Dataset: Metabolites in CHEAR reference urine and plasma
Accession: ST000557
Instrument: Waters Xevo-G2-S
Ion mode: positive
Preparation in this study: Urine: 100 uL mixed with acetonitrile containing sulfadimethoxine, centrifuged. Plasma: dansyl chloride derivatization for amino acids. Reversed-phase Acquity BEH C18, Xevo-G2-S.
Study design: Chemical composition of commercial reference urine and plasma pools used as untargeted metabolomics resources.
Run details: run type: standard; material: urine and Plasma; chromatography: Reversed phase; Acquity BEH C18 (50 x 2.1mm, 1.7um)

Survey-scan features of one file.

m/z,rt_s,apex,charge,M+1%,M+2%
365.166,401,2.1e2,-,-,-
149.088,401,2.1e2,-,-,-
150.218,401,1.9e2,-,-,-
144.070,401,1.9e2,-,-,-
669.377,401,1.7e2,-,-,-
338.325,401,1.3e2,-,-,-
276.147,401,1.0e2,-,-,-
651.162,402,2.7e2,-,-,-
200.200,402,2.4e2,-,-,-
667.330,402,1.9e2,-,-,-
337.193,402,1.3e2,-,-,-
145.077,402,1.1e2,-,-,-
353.117,403,1.8e2,-,-,-
149.031,403,1.5e2,-,-,-
338.283,403,1.4e2,-,-,-
361.190,403,1.2e2,-,-,-
181.030,403,9.3e1,-,-,-
275.098,404,2.3e2,-,-,-
149.107,404,1.4e2,-,-,-
362.060,405,1.9e2,-,-,-
279.159,405,1.4e2,-,-,-
214.964,405,1.3e2,-,-,-
140.004,406,1.7e2,-,-,-
144.975,406,1.5e2,-,-,-
365.118,407,2.8e2,-,-,-
652.180,407,1.6e2,-,-,-
360.049,408,2.7e2,-,-,-
151.072,408,2.1e2,-,-,-
279.044,408,1.8e2,-,-,-
616.237,408,1.7e2,-,-,-
354.099,408,1.2e2,-,-,-
149.192,409,1.9e2,-,-,-
337.169,410,2.3e2,-,-,-
144.073,410,2.1e2,-,-,-
337.037,410,1.5e2,-,-,-
222.114,410,1.3e2,-,-,-
284.959,411,2.9e2,-,-,-
338.269,411,2.7e2,-,-,-
219.054,411,2.5e2,-,-,-
191.043,412,1.1e2,-,-,-
353.061,414,2.9e2,-,-,-
338.330,414,2.3e2,-,-,-
171.151,414,1.7e2,-,-,-
280.065,414,1.4e2,-,-,-
338.057,414,1.3e2,-,-,-
275.086,415,2.6e2,-,-,-
616.165,415,1.4e2,-,-,-
118.198,415,1.4e2,-,-,-
144.984,416,3.2e2,-,-,-
279.252,416,8.5e1,-,-,-
161.093,417,2.9e2,-,-,-
124.086,417,2.0e2,-,-,-
267.181,417,1.8e2,-,-,-
343.196,417,1.5e2,-,-,-
267.197,418,3.1e2,-,-,-
353.106,418,2.5e2,-,-,-
279.521,418,2.0e2,-,-,-
140.008,418,1.1e2,-,-,-
144.063,419,2.5e2,-,-,-
145.081,419,2.4e2,-,-,-
468.012,419,2.3e2,-,-,-
144.077,419,1.8e2,-,-,-
470.006,419,1.8e2,-,-,-
194.131,419,1.5e2,-,-,-
641.220,419,1.3e2,-,-,-
281.103,421,3.2e2,-,-,-
398.004,421,2.0e2,-,-,-
161.100,421,1.5e2,-,-,-
516.077,421,1.1e2,-,-,-
285.438,422,1.2e2,-,-,-
361.207,422,9.8e1,-,-,-
135.046,423,2.0e2,-,-,-
75.010,423,2.0e2,-,-,-
118.038,423,1.8e2,-,-,-
145.067,423,1.4e2,-,-,-
388.197,423,1.1e2,-,-,-
381.062,424,2.7e2,-,-,-
358.183,424,1.6e2,-,-,-
117.061,424,1.5e2,-,-,-
279.260,424,1.4e2,-,-,-
643.178,425,3.0e2,-,-,-
116.044,425,2.6e2,-,-,-
708.204,426,2.6e2,-,-,-
281.094,426,1.9e2,-,-,-
365.019,426,1.6e2,-,-,-
220.066,426,8.8e1,-,-,-
681.267,427,2.1e2,-,-,-
144.985,427,1.7e2,-,-,-
645.229,427,1.7e2,-,-,-
303.237,427,1.5e2,-,-,-
163.031,427,1.5e2,-,-,-
361.170,427,1.1e2,-,-,-
344.143,428,3.3e2,-,-,-
383.131,428,2.4e2,-,-,-
165.099,428,1.4e2,-,-,-
361.201,428,1.1e2,-,-,-
388.218,429,3.3e2,-,-,-
161.095,429,2.9e2,-,-,-
219.071,429,2.3e2,-,-,-
360.094,429,2.0e2,-,-,-
116.051,429,1.9e2,-,-,-
194.112,429,1.8e2,-,-,-
430.047,429,1.5e2,-,-,-
414.181,429,1.5e2,-,-,-
343.389,429,1.4e2,-,-,-
149.036,429,1.4e2,-,-,-
382.133,430,2.8e2,-,-,-
362.079,430,2.5e2,-,-,-
279.237,430,2.4e2,-,-,-
360.210,430,2.3e2,-,-,-
279.161,430,1.5e2,-,-,-
367.389,430,1.1e2,-,-,-
79.050,431,1.5e2,-,-,-
178.124,431,1.3e2,-,-,-
279.176,431,1.2e2,-,-,-
149.020,431,9.4e1,-,-,-
279.049,432,2.2e2,-,-,-
360.160,432,1.7e2,-,-,-
194.122,433,2.9e2,-,-,-
343.402,433,1.4e2,-,-,-
221.036,433,1.2e2,-,-,-
258.119,434,2.4e2,-,-,-
412.295,434,1.8e2,-,-,-
194.131,434,1.2e2,-,-,-
171.155,434,1.1e2,-,-,-
205.089,435,2.7e2,-,-,-
615.225,435,2.2e2,-,-,-
279.264,435,1.7e2,-,-,-
557.214,435,1.2e2,-,-,-
579.206,435,7.7e1,-,-,-
707.338,436,2.2e2,-,-,-
383.116,436,1.4e2,-,-,-
116.045,436,1.3e2,-,-,-
275.075,436,1.2e2,-,-,-
161.098,437,2.4e2,-,-,-
214.969,438,2.2e2,-,-,-
616.237,438,1.4e2,-,-,-
279.043,438,1.3e2,-,-,-
333.147,438,1.1e2,-,-,-
301.100,439,2.2e2,-,-,-
291.236,439,7.2e1,-,-,-
144.993,440,2.2e2,-,-,-
337.527,440,1.6e2,-,-,-
338.260,440,1.5e2,-,-,-
644.219,441,2.5e2,-,-,-
365.316,441,2.0e2,-,-,-
143.074,441,1.6e2,-,-,-
119.064,442,2.2e2,-,-,-
296.222,442,2.1e2,-,-,-
279.226,442,1.8e2,-,-,-
118.210,442,1.8e2,-,-,-
116.053,442,1.6e2,-,-,-
151.075,442,1.3e2,-,-,-
365.076,443,2.4e2,-,-,-
118.097,443,1.7e2,-,-,-
161.092,444,3.2e2,-,-,-
302.082,444,3.0e2,-,-,-
353.110,444,2.7e2,-,-,-
257.109,444,2.4e2,-,-,-
281.091,444,2.0e2,-,-,-
337.532,444,1.7e2,-,-,-
366.378,445,2.4e2,-,-,-
337.299,445,2.1e2,-,-,-
679.478,446,2.1e2,-,-,-
615.231,446,1.9e2,-,-,-
142.054,446,1.3e2,-,-,-
344.151,448,3.1e2,-,-,-
219.051,448,3.0e2,-,-,-
327.257,448,2.8e2,-,-,-
590.471,448,2.1e2,-,-,-
133.065,448,1.3e2,-,-,-
458.384,449,3.0e2,-,-,-
473.245,449,1.9e2,-,-,-
158.076,449,1.5e2,-,-,-
365.086,450,3.0e2,-,-,-
681.256,450,2.4e2,-,-,-
365.622,450,2.4e2,-,-,-
303.136,450,2.3e2,-,-,-
557.197,451,1.9e2,-,-,-
124.087,451,1.8e2,-,-,-
161.082,451,1.7e2,-,-,-
381.081,451,1.6e2,-,-,-
474.262,451,9.9e1,-,-,-
339.094,452,3.0e2,-,-,-
679.200,452,1.8e2,-,-,-
502.426,452,1.8e2,-,-,-
366.388,452,1.4e2,-,-,-
144.067,452,1.4e2,-,-,-
143.054,454,2.9e2,-,-,-
615.238,454,2.7e2,-,-,-
337.767,454,1.8e2,-,-,-
219.076,455,1.4e2,-,-,-
643.260,456,2.9e2,-,-,-
142.058,456,1.3e2,-,-,-
354.091,457,2.5e2,-,-,-
644.207,457,2.1e2,-,-,-
302.063,457,1.7e2,-,-,-
338.328,457,1.5e2,-,-,-
356.273,457,1.1e2,-,-,-
366.026,458,1.9e2,-,-,-
